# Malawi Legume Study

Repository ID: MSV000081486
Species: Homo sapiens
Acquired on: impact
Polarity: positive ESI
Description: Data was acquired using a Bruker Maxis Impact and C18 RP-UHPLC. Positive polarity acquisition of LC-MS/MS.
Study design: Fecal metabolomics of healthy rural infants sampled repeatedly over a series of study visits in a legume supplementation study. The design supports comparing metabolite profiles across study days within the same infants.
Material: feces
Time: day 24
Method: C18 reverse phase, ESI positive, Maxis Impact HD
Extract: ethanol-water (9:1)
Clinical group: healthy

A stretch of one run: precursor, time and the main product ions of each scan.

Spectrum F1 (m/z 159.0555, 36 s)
mz[86.060] = 17
mz[100.074] = 100
mz[106.989] = 28
mz[112.109] = 18
mz[113.066] = 20
mz[125.004] = 30
mz[128.963] = 11
mz[137.063] = 11
mz[148.045] = 17
mz[159.057] = 19

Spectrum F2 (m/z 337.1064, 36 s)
mz[203.049] = 5
mz[203.102] = 6
mz[205.971] = 6
mz[221.265] = 5
mz[231.075] = 6
mz[290.185] = 6
mz[328.656] = 5
mz[331.224] = 9
mz[335.208] = 6
mz[337.106] = 100

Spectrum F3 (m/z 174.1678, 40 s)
mz[85.064] = 3
mz[156.138] = 100
mz[157.141] = 15
mz[174.168] = 19

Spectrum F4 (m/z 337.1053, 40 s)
mz[156.139] = 13
mz[251.051] = 8
mz[251.173] = 19
mz[299.178] = 6
mz[300.201] = 6
mz[317.207] = 12
mz[332.234] = 8
mz[335.185] = 11
mz[335.222] = 22
mz[337.104] = 100

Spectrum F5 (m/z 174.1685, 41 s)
mz[85.064] = 7
mz[114.092] = 3
mz[156.138] = 100
mz[157.142] = 13
mz[174.167] = 26

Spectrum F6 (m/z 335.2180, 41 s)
mz[150.091] = 10
mz[156.136] = 14
mz[220.066] = 9
mz[251.174] = 31
mz[252.181] = 9
mz[281.190] = 14
mz[299.195] = 14
mz[300.194] = 8
mz[317.217] = 17
mz[335.219] = 100

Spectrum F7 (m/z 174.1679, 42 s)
mz[85.065] = 5
mz[114.091] = 4
mz[156.138] = 100
mz[157.143] = 19
mz[174.168] = 27

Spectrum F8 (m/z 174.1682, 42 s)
mz[85.064] = 5
mz[114.091] = 4
mz[156.138] = 100
mz[157.142] = 15
mz[174.167] = 28

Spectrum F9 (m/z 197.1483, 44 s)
mz[95.060] = 100
mz[96.063] = 13
mz[112.088] = 77
mz[113.088] = 9
mz[138.089] = 5
mz[142.960] = 4
mz[149.022] = 4
mz[156.070] = 5
mz[178.135] = 14
mz[197.148] = 42

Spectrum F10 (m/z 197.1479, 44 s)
mz[78.893] = 4
mz[95.060] = 86
mz[112.086] = 100
mz[126.839] = 4
mz[143.087] = 4
mz[154.989] = 5
mz[172.861] = 4
mz[175.082] = 6
mz[178.131] = 9
mz[197.149] = 26

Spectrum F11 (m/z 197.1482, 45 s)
mz[83.087] = 3
mz[85.063] = 5
mz[95.059] = 100
mz[97.008] = 4
mz[112.065] = 5
mz[112.087] = 70
mz[171.068] = 4
mz[174.989] = 5
mz[178.134] = 17
mz[197.149] = 49

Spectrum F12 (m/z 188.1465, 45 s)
mz[84.959] = 4
mz[86.096] = 26
mz[114.089] = 9
mz[128.107] = 67
mz[131.116] = 16
mz[140.071] = 4
mz[145.133] = 100
mz[146.139] = 5
mz[169.133] = 8
mz[188.149] = 17

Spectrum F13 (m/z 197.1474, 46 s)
mz[83.977] = 4
mz[95.059] = 100
mz[96.062] = 11
mz[100.075] = 4
mz[112.086] = 82
mz[113.090] = 8
mz[128.109] = 4
mz[138.091] = 4
mz[178.137] = 26
mz[197.145] = 55

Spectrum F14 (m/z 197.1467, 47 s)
mz[95.060] = 100
mz[96.094] = 5
mz[112.086] = 72
mz[130.085] = 4
mz[163.078] = 5
mz[170.000] = 4
mz[178.139] = 15
mz[179.141] = 4
mz[190.965] = 4
mz[197.146] = 40

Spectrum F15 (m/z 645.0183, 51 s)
mz[206.906] = 21
mz[282.029] = 17
mz[345.896] = 19
mz[358.437] = 19
mz[393.023] = 21
mz[444.941] = 19
mz[482.435] = 21
mz[512.977] = 18
mz[548.285] = 25
mz[645.020] = 100

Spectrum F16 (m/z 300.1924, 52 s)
mz[86.097] = 16
mz[137.064] = 10
mz[170.063] = 11
mz[187.109] = 69
mz[188.110] = 15
mz[219.017] = 10
mz[219.051] = 10
mz[223.035] = 10
mz[229.146] = 10
mz[300.191] = 100

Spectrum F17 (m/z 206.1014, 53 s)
mz[118.065] = 16
mz[130.063] = 3
mz[132.080] = 6
mz[143.073] = 5
mz[144.082] = 9
mz[146.060] = 44
mz[159.093] = 9
mz[170.060] = 4
mz[188.071] = 100
mz[189.075] = 21

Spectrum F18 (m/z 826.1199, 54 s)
mz[188.070] = 20
mz[189.075] = 7
mz[205.096] = 20
mz[229.929] = 5
mz[289.939] = 5
mz[478.000] = 5
mz[540.000] = 7
mz[558.007] = 7
mz[622.029] = 100
mz[623.023] = 16

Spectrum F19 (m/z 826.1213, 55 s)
mz[188.070] = 15
mz[205.097] = 22
mz[287.949] = 4
mz[393.971] = 7
mz[424.985] = 4
mz[540.003] = 10
mz[546.610] = 4
mz[621.914] = 4
mz[622.026] = 100
mz[623.033] = 17

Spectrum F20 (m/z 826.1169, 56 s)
mz[146.058] = 9
mz[188.068] = 13
mz[205.097] = 13
mz[245.932] = 4
mz[289.945] = 4
mz[489.969] = 4
mz[540.011] = 8
mz[622.030] = 100
mz[623.029] = 11
mz[709.893] = 4

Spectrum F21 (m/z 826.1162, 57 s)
mz[188.069] = 19
mz[203.038] = 4
mz[205.098] = 37
mz[206.096] = 7
mz[455.997] = 3
mz[543.631] = 4
mz[621.880] = 5
mz[622.029] = 100
mz[623.028] = 14

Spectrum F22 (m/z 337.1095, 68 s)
mz[173.011] = 3
mz[187.073] = 4
mz[202.999] = 4
mz[217.061] = 4
mz[247.999] = 4
mz[266.081] = 4
mz[280.992] = 5
mz[317.170] = 3
mz[319.182] = 3
mz[337.105] = 100

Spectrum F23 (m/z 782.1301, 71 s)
mz[144.080] = 88
mz[145.080] = 10
mz[146.086] = 3
mz[161.108] = 100
mz[162.112] = 9
mz[356.932] = 3
mz[564.299] = 3
mz[622.026] = 15
mz[623.030] = 6

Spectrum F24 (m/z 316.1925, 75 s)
mz[105.035] = 6
mz[140.115] = 6
mz[149.060] = 100
mz[156.078] = 7
mz[193.048] = 6
mz[208.865] = 7
mz[215.136] = 13
mz[216.068] = 7
mz[294.079] = 9
mz[307.914] = 7

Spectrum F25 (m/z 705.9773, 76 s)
mz[86.095] = 9
mz[212.917] = 8
mz[371.438] = 12
mz[389.902] = 15
mz[400.955] = 8
mz[563.337] = 8
mz[602.016] = 17
mz[638.393] = 8
mz[640.997] = 11
mz[644.018] = 100

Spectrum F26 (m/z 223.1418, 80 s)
mz[84.959] = 8
mz[119.046] = 9
mz[157.143] = 10
mz[171.044] = 10
mz[178.130] = 13
mz[179.973] = 13
mz[188.130] = 10
mz[189.120] = 9
mz[219.025] = 7
mz[223.142] = 100

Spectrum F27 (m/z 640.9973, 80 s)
mz[321.212] = 60
mz[343.053] = 64
mz[348.996] = 69
mz[402.882] = 69
mz[417.923] = 67
mz[446.470] = 73
mz[487.699] = 71
mz[502.957] = 73
mz[622.030] = 100
mz[641.003] = 91

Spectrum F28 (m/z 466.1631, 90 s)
mz[169.098] = 10
mz[171.105] = 8
mz[219.904] = 9
mz[270.957] = 8
mz[340.878] = 10
mz[346.084] = 10
mz[391.015] = 11
mz[410.504] = 10
mz[419.512] = 8
mz[466.165] = 100

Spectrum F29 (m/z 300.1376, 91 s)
mz[125.071] = 36
mz[184.143] = 9
mz[219.016] = 9
mz[233.139] = 12
mz[235.116] = 10
mz[254.153] = 100
mz[267.178] = 12
mz[270.170] = 10
mz[298.096] = 11
mz[300.142] = 11

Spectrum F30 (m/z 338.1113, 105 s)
mz[101.069] = 9
mz[154.041] = 12
mz[162.923] = 10
mz[170.154] = 10
mz[205.069] = 9
mz[207.115] = 11
mz[262.102] = 12
mz[309.002] = 12
mz[331.998] = 10
mz[338.111] = 100

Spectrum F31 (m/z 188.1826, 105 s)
mz[89.106] = 9
mz[119.974] = 10
mz[128.952] = 12
mz[137.001] = 9
mz[142.968] = 15
mz[165.007] = 9
mz[170.153] = 100
mz[171.104] = 10
mz[183.024] = 11
mz[188.183] = 42

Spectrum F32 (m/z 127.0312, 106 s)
mz[84.958] = 100
mz[88.962] = 14
mz[102.971] = 27
mz[103.975] = 14
mz[109.039] = 11

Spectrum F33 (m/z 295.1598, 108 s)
mz[119.046] = 11
mz[120.081] = 8
mz[136.074] = 100
mz[141.999] = 7
mz[165.156] = 8
mz[192.077] = 7
mz[213.145] = 8
mz[217.088] = 8
mz[250.938] = 8
mz[272.793] = 13

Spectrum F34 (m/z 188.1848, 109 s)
mz[74.950] = 6
mz[89.109] = 5
mz[99.080] = 9
mz[119.973] = 10
mz[130.119] = 7
mz[136.032] = 9
mz[170.154] = 100
mz[171.156] = 13
mz[182.959] = 6
mz[188.182] = 18

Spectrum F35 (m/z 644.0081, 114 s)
mz[84.041] = 9
mz[349.167] = 8
mz[364.925] = 7
mz[378.097] = 10
mz[441.536] = 8
mz[456.993] = 7
mz[547.049] = 8
mz[602.029] = 21
mz[607.044] = 8
mz[644.009] = 100

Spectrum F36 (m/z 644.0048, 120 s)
mz[309.959] = 69
mz[391.967] = 57
mz[415.985] = 96
mz[431.407] = 65
mz[498.519] = 59
mz[567.210] = 59
mz[599.020] = 65
mz[602.020] = 100
mz[640.992] = 82
mz[641.994] = 78

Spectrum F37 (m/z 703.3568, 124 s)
mz[185.092] = 14
mz[289.001] = 10
mz[387.224] = 22
mz[388.224] = 14
mz[397.199] = 9
mz[472.513] = 9
mz[524.564] = 11
mz[570.219] = 11
mz[644.017] = 100
mz[703.362] = 19

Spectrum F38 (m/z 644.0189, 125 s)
mz[285.197] = 9
mz[326.156] = 8
mz[345.124] = 9
mz[439.657] = 9
mz[518.004] = 9
mz[528.469] = 9
mz[640.997] = 13
mz[641.228] = 8
mz[641.404] = 9
mz[644.016] = 100

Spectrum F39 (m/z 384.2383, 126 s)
mz[86.096] = 100
mz[130.068] = 11
mz[142.090] = 11
mz[182.083] = 16
mz[185.126] = 34
mz[201.087] = 11
mz[244.168] = 20
mz[331.211] = 17
mz[341.221] = 39
mz[384.238] = 49

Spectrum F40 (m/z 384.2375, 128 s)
mz[86.096] = 100
mz[157.133] = 24
mz[185.127] = 20
mz[211.143] = 7
mz[244.168] = 32
mz[245.170] = 8
mz[314.169] = 9
mz[331.218] = 6
mz[341.216] = 30
mz[384.238] = 72

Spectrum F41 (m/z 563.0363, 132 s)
mz[127.084] = 5
mz[235.985] = 6
mz[239.119] = 4
mz[267.127] = 5
mz[271.028] = 10
mz[293.014] = 100
mz[294.035] = 5
mz[359.229] = 5
mz[475.159] = 5
mz[560.306] = 13

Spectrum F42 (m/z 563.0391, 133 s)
mz[156.013] = 5
mz[227.095] = 4
mz[271.034] = 10
mz[292.951] = 4
mz[293.014] = 100
mz[294.017] = 24
mz[295.010] = 10
mz[311.021] = 10
mz[326.990] = 3
mz[470.941] = 4

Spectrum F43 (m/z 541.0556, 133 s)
mz[108.044] = 5
mz[156.013] = 41
mz[157.016] = 6
mz[158.010] = 7
mz[253.113] = 4
mz[271.030] = 100
mz[272.032] = 15
mz[273.029] = 7
mz[293.013] = 6
mz[330.124] = 4

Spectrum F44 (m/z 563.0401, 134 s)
mz[156.015] = 8
mz[189.045] = 6
mz[271.029] = 14
mz[293.016] = 100
mz[294.015] = 9
mz[295.010] = 11
mz[311.037] = 8
mz[324.026] = 6
mz[547.032] = 5
mz[560.314] = 6

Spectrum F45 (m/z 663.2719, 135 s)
mz[213.064] = 7
mz[306.983] = 5
mz[343.129] = 100
mz[344.131] = 12
mz[345.135] = 8
mz[383.080] = 4
mz[411.096] = 6
mz[517.366] = 4
mz[622.019] = 14
mz[659.998] = 4

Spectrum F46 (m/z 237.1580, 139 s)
mz[100.992] = 11
mz[123.045] = 10
mz[130.054] = 8
mz[179.053] = 9
mz[182.036] = 9
mz[187.951] = 13
mz[214.134] = 8
mz[215.028] = 10
mz[226.058] = 16
mz[237.157] = 100

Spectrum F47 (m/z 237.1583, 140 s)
mz[85.028] = 11
mz[109.102] = 9
mz[125.109] = 10
mz[152.083] = 8
mz[177.014] = 12
mz[206.007] = 7
mz[214.933] = 10
mz[216.039] = 7
mz[223.159] = 11
mz[237.156] = 100

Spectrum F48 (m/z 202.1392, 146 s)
mz[110.062] = 9
mz[124.076] = 11
mz[125.086] = 19
mz[126.090] = 22
mz[129.102] = 7
mz[149.114] = 10
mz[194.103] = 7
mz[195.115] = 27
mz[196.118] = 8
mz[202.141] = 100

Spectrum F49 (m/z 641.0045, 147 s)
mz[173.097] = 67
mz[260.028] = 80
mz[273.027] = 96
mz[292.930] = 67
mz[347.184] = 96
mz[447.005] = 70
mz[545.922] = 72
mz[602.006] = 74
mz[602.037] = 78
mz[619.263] = 100

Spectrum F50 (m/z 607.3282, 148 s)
mz[173.130] = 24
mz[233.156] = 16
mz[276.119] = 13
mz[279.133] = 11
mz[320.174] = 11
mz[398.394] = 12
mz[407.214] = 21
mz[425.130] = 11
mz[563.913] = 16
mz[607.334] = 100

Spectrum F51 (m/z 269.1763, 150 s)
mz[86.096] = 6
mz[115.076] = 7
mz[131.086] = 6
mz[135.115] = 10
mz[176.117] = 10
mz[195.053] = 8
mz[197.113] = 11
mz[205.159] = 9
mz[243.163] = 9
mz[269.176] = 100

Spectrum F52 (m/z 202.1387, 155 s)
mz[86.097] = 30
mz[124.076] = 25
mz[126.090] = 45
mz[140.098] = 32
mz[141.017] = 20
mz[148.071] = 22
mz[168.101] = 30
mz[193.099] = 20
mz[195.114] = 69
mz[202.138] = 100

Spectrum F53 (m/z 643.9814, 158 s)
mz[180.104] = 78
mz[209.999] = 73
mz[256.049] = 93
mz[281.059] = 100
mz[317.993] = 67
mz[347.047] = 69
mz[380.935] = 73
mz[397.127] = 87
mz[442.123] = 89
mz[480.053] = 100

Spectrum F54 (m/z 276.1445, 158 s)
mz[162.066] = 8
mz[202.075] = 9
mz[202.107] = 100
mz[206.010] = 10
mz[206.171] = 11
mz[231.050] = 9
mz[248.105] = 8
mz[253.011] = 16
mz[254.930] = 9
mz[258.043] = 11

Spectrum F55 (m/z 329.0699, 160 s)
mz[91.051] = 9
mz[95.089] = 9
mz[193.015] = 14
mz[211.029] = 20
mz[229.040] = 38
mz[267.129] = 10
mz[284.992] = 11
mz[285.060] = 11
mz[327.021] = 12
mz[329.070] = 100

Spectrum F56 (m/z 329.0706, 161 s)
mz[91.054] = 12
mz[110.077] = 11
mz[132.996] = 18
mz[149.057] = 16
mz[208.988] = 14
mz[223.100] = 12
mz[229.039] = 64
mz[309.026] = 12
mz[327.032] = 16
mz[329.068] = 100

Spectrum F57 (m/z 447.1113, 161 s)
mz[187.031] = 9
mz[193.018] = 12
mz[211.029] = 18
mz[229.038] = 52
mz[230.046] = 13
mz[247.053] = 9
mz[311.051] = 10
mz[329.070] = 100
mz[330.075] = 21
mz[401.034] = 8

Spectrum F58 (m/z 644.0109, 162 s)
mz[279.122] = 10
mz[303.826] = 10
mz[317.154] = 11
mz[329.727] = 9
mz[398.145] = 9
mz[436.710] = 9
mz[509.163] = 9
mz[641.003] = 11
mz[642.326] = 9
mz[644.011] = 100

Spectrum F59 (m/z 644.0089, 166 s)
mz[328.181] = 9
mz[389.075] = 9
mz[392.930] = 10
mz[433.148] = 10
mz[481.780] = 9
mz[483.742] = 9
mz[515.121] = 8
mz[602.273] = 8
mz[642.384] = 18
mz[644.015] = 100

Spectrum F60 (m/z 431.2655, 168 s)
mz[86.100] = 9
mz[130.063] = 9
mz[166.087] = 9
mz[221.126] = 10
mz[247.141] = 11
mz[306.176] = 15
mz[307.189] = 45
mz[308.191] = 17
mz[331.215] = 12
mz[431.269] = 100

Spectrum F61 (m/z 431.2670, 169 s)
mz[127.155] = 6
mz[158.144] = 8
mz[194.084] = 6
mz[195.110] = 8
mz[199.186] = 6
mz[221.127] = 7
mz[257.176] = 6
mz[307.191] = 32
mz[429.200] = 7
mz[431.265] = 100

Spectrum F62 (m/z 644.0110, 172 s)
mz[318.007] = 8
mz[331.975] = 8
mz[363.125] = 11
mz[390.259] = 8
mz[511.502] = 10
mz[543.293] = 8
mz[561.828] = 8
mz[602.042] = 9
mz[642.222] = 10
mz[644.011] = 100

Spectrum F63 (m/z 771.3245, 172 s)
mz[164.056] = 100
mz[165.057] = 14
mz[456.737] = 28
mz[477.738] = 12
mz[486.246] = 13
mz[486.753] = 31
mz[499.274] = 10
mz[611.293] = 19
mz[611.791] = 20
mz[717.795] = 10

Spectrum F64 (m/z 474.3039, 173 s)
mz[86.094] = 32
mz[185.166] = 21
mz[215.139] = 66
mz[216.144] = 16
mz[228.136] = 23
mz[231.174] = 100
mz[243.136] = 30
mz[324.189] = 16
mz[342.201] = 29
mz[343.217] = 15

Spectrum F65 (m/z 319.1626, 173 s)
mz[124.073] = 10
mz[143.118] = 5
mz[150.089] = 15
mz[195.091] = 13
mz[196.091] = 10
mz[212.083] = 6
mz[248.093] = 5
mz[301.156] = 9
mz[303.173] = 6
mz[319.165] = 100

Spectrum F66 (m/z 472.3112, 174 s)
mz[86.095] = 23
mz[197.129] = 22
mz[215.139] = 52
mz[228.133] = 52
mz[231.173] = 100
mz[243.133] = 60
mz[245.184] = 14
mz[324.195] = 21
mz[342.195] = 19
mz[343.208] = 22

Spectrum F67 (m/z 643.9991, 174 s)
mz[140.064] = 66
mz[169.132] = 49
mz[234.071] = 48
mz[329.097] = 59
mz[373.302] = 58
mz[455.513] = 55
mz[465.261] = 51
mz[574.316] = 46
mz[606.138] = 63
mz[641.008] = 100

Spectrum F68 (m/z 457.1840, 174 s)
mz[86.094] = 8
mz[149.060] = 8
mz[173.121] = 11
mz[228.080] = 8
mz[299.086] = 9
mz[314.082] = 11
mz[332.100] = 100
mz[333.101] = 18
mz[383.138] = 9
mz[457.190] = 9

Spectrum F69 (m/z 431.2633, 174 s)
mz[159.093] = 33
mz[180.101] = 15
mz[193.095] = 48
mz[284.102] = 15
mz[287.111] = 26
mz[307.195] = 32
mz[308.192] = 15
mz[413.198] = 16
mz[429.226] = 20
mz[431.261] = 100

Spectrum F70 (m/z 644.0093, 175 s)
mz[177.014] = 4
mz[187.108] = 4
mz[281.971] = 7
mz[500.566] = 6
mz[558.106] = 4
mz[602.029] = 10
mz[624.776] = 5
mz[641.003] = 6
mz[641.308] = 6
mz[644.013] = 100

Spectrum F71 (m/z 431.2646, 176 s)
mz[130.062] = 9
mz[159.092] = 14
mz[221.129] = 6
mz[262.193] = 5
mz[287.113] = 4
mz[301.133] = 6
mz[307.191] = 25
mz[308.194] = 5
mz[412.218] = 4
mz[431.266] = 100

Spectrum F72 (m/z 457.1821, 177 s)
mz[86.097] = 5
mz[136.076] = 6
mz[228.077] = 8
mz[229.078] = 4
mz[243.163] = 5
mz[314.090] = 9
mz[332.100] = 100
mz[333.102] = 19
mz[334.078] = 5
mz[378.259] = 4

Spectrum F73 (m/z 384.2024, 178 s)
mz[191.123] = 18
mz[201.116] = 12
mz[260.126] = 87
mz[261.141] = 12
mz[282.212] = 14
mz[353.809] = 15
mz[360.016] = 12
mz[377.224] = 11
mz[382.159] = 12
mz[384.203] = 100

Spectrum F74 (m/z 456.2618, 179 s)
mz[95.058] = 8
mz[112.090] = 12
mz[154.066] = 13
mz[154.097] = 100
mz[180.100] = 20
mz[303.074] = 8
mz[303.173] = 20
mz[332.102] = 16
mz[382.707] = 7
mz[394.708] = 7

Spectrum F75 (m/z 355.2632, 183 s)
mz[93.069] = 18
mz[119.088] = 16
mz[135.116] = 21
mz[145.102] = 24
mz[147.113] = 14
mz[159.116] = 16
mz[214.792] = 14
mz[227.179] = 15
mz[249.107] = 15
mz[355.263] = 100

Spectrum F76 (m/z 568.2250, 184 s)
mz[393.211] = 36
mz[411.221] = 80
mz[412.220] = 23
mz[429.231] = 81
mz[430.231] = 28
mz[447.241] = 37
mz[465.254] = 26
mz[527.199] = 31
mz[545.212] = 100
mz[563.222] = 48

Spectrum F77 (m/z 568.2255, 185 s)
mz[411.221] = 100
mz[412.221] = 32
mz[429.231] = 72
mz[447.239] = 52
mz[448.249] = 24
mz[465.247] = 26
mz[545.211] = 68
mz[546.212] = 36
mz[563.220] = 69
mz[564.219] = 25

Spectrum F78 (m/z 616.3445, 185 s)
mz[228.908] = 52
mz[229.156] = 69
mz[243.942] = 71
mz[245.937] = 100
mz[246.920] = 57
mz[247.932] = 84
mz[269.937] = 48
mz[289.945] = 70
mz[393.969] = 75
mz[475.991] = 74

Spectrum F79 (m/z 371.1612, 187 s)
mz[124.079] = 2
mz[224.070] = 3
mz[241.099] = 2
mz[301.710] = 1
mz[353.039] = 2
mz[353.253] = 1
mz[355.231] = 1
mz[355.269] = 2
mz[361.179] = 2
mz[371.161] = 100

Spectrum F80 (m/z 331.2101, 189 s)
mz[124.079] = 12
mz[149.062] = 12
mz[195.129] = 9
mz[271.138] = 9
mz[274.165] = 9
mz[276.168] = 9
mz[287.113] = 12
mz[329.140] = 15
mz[329.194] = 9
mz[331.210] = 100

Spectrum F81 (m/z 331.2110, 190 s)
mz[120.085] = 8
mz[131.086] = 8
mz[139.073] = 10
mz[273.029] = 8
mz[280.160] = 11
mz[294.944] = 9
mz[301.135] = 10
mz[307.185] = 9
mz[329.199] = 16
mz[331.211] = 100

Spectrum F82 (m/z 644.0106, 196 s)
mz[149.093] = 11
mz[219.140] = 8
mz[343.170] = 8
mz[395.974] = 7
mz[442.723] = 10
mz[455.138] = 10
mz[459.966] = 11
mz[599.290] = 9
mz[625.167] = 8
mz[644.009] = 100

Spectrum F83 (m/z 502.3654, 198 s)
mz[101.061] = 52
mz[132.107] = 42
mz[149.057] = 37
mz[211.075] = 49
mz[300.067] = 40
mz[410.081] = 39
mz[439.294] = 39
mz[448.325] = 100
mz[459.271] = 42
mz[470.250] = 44

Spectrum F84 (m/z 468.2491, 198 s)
mz[120.079] = 13
mz[211.121] = 14
mz[212.134] = 21
mz[225.141] = 14
mz[285.157] = 13
mz[343.165] = 24
mz[344.173] = 88
mz[345.185] = 14
mz[466.253] = 13
mz[468.251] = 100

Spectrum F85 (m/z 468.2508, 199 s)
mz[211.122] = 9
mz[212.130] = 13
mz[269.127] = 10
mz[283.144] = 11
mz[285.159] = 17
mz[343.165] = 24
mz[344.174] = 71
mz[345.176] = 21
mz[450.188] = 8
mz[468.250] = 100

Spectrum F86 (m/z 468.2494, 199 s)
mz[159.096] = 6
mz[211.120] = 10
mz[226.142] = 10
mz[270.133] = 7
mz[285.161] = 23
mz[343.159] = 10
mz[344.172] = 77
mz[345.178] = 22
mz[415.310] = 7
mz[468.249] = 100

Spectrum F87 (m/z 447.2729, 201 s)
mz[120.079] = 21
mz[143.084] = 21
mz[180.101] = 22
mz[183.109] = 13
mz[303.164] = 13
mz[318.183] = 17
mz[419.136] = 12
mz[445.229] = 12
mz[445.271] = 15
mz[447.273] = 100

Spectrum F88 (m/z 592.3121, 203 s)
mz[267.973] = 14
mz[343.164] = 100
mz[344.169] = 25
mz[466.233] = 12
mz[510.165] = 13
mz[574.211] = 13
mz[576.404] = 14
mz[589.315] = 26
mz[590.325] = 28
mz[592.320] = 36

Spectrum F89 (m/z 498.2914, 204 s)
mz[101.072] = 29
mz[160.129] = 34
mz[183.114] = 27
mz[270.180] = 32
mz[271.163] = 22
mz[288.191] = 34
mz[311.176] = 18
mz[339.171] = 100
mz[340.171] = 41
mz[452.244] = 21

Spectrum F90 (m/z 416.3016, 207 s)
mz[81.070] = 11
mz[120.080] = 20
mz[144.101] = 13
mz[166.086] = 11
mz[233.102] = 10
mz[235.124] = 15
mz[294.133] = 62
mz[295.148] = 24
mz[355.169] = 13
mz[416.300] = 100

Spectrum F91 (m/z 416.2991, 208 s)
mz[120.084] = 5
mz[151.122] = 5
mz[219.087] = 4
mz[233.103] = 5
mz[235.124] = 8
mz[294.135] = 45
mz[295.140] = 11
mz[303.171] = 5
mz[414.748] = 6
mz[416.301] = 100

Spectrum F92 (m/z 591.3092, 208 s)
mz[157.050] = 12
mz[159.090] = 9
mz[241.038] = 12
mz[343.166] = 100
mz[344.165] = 20
mz[345.177] = 10
mz[489.227] = 15
mz[531.664] = 9
mz[589.301] = 24
mz[591.316] = 73

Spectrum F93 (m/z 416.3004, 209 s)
mz[85.027] = 11
mz[107.087] = 5
mz[121.096] = 7
mz[144.098] = 7
mz[148.873] = 5
mz[201.161] = 6
mz[294.137] = 29
mz[323.700] = 5
mz[349.055] = 6
mz[416.302] = 100

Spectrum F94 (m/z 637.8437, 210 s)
mz[120.080] = 9
mz[159.095] = 9
mz[213.165] = 9
mz[229.154] = 100
mz[230.156] = 15
mz[358.198] = 11
mz[545.309] = 13
mz[583.309] = 13
mz[584.321] = 15
mz[636.334] = 9

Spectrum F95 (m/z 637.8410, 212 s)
mz[102.053] = 11
mz[177.098] = 11
mz[226.123] = 13
mz[229.154] = 100
mz[230.157] = 29
mz[355.159] = 30
mz[358.199] = 11
mz[545.293] = 13
mz[545.323] = 12
mz[583.307] = 30

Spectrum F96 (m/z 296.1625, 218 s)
mz[110.058] = 15
mz[124.074] = 100
mz[125.083] = 76
mz[162.092] = 15
mz[164.072] = 12
mz[211.119] = 23
mz[223.123] = 14
mz[225.138] = 27
mz[247.092] = 13
mz[269.127] = 13

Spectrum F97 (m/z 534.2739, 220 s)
mz[393.210] = 17
mz[411.223] = 23
mz[429.231] = 76
mz[430.238] = 15
mz[447.245] = 31
mz[448.251] = 22
mz[465.248] = 60
mz[483.262] = 44
mz[511.261] = 100
mz[512.256] = 37

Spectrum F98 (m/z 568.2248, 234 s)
mz[370.692] = 15
mz[393.225] = 21
mz[411.220] = 35
mz[412.221] = 24
mz[429.234] = 63
mz[447.242] = 45
mz[545.203] = 100
mz[546.220] = 19
mz[566.335] = 15
mz[566.381] = 24

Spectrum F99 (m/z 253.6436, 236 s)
mz[95.085] = 11
mz[163.076] = 13
mz[177.088] = 11
mz[190.096] = 11
mz[215.124] = 12
mz[224.125] = 73
mz[233.128] = 44
mz[242.134] = 100
mz[243.127] = 14
mz[250.133] = 26

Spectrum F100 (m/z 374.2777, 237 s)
mz[145.101] = 5
mz[147.116] = 6
mz[159.117] = 6
mz[213.164] = 9
mz[245.155] = 4
mz[337.253] = 5
mz[355.264] = 100
mz[356.268] = 30
mz[357.269] = 4
mz[374.278] = 8
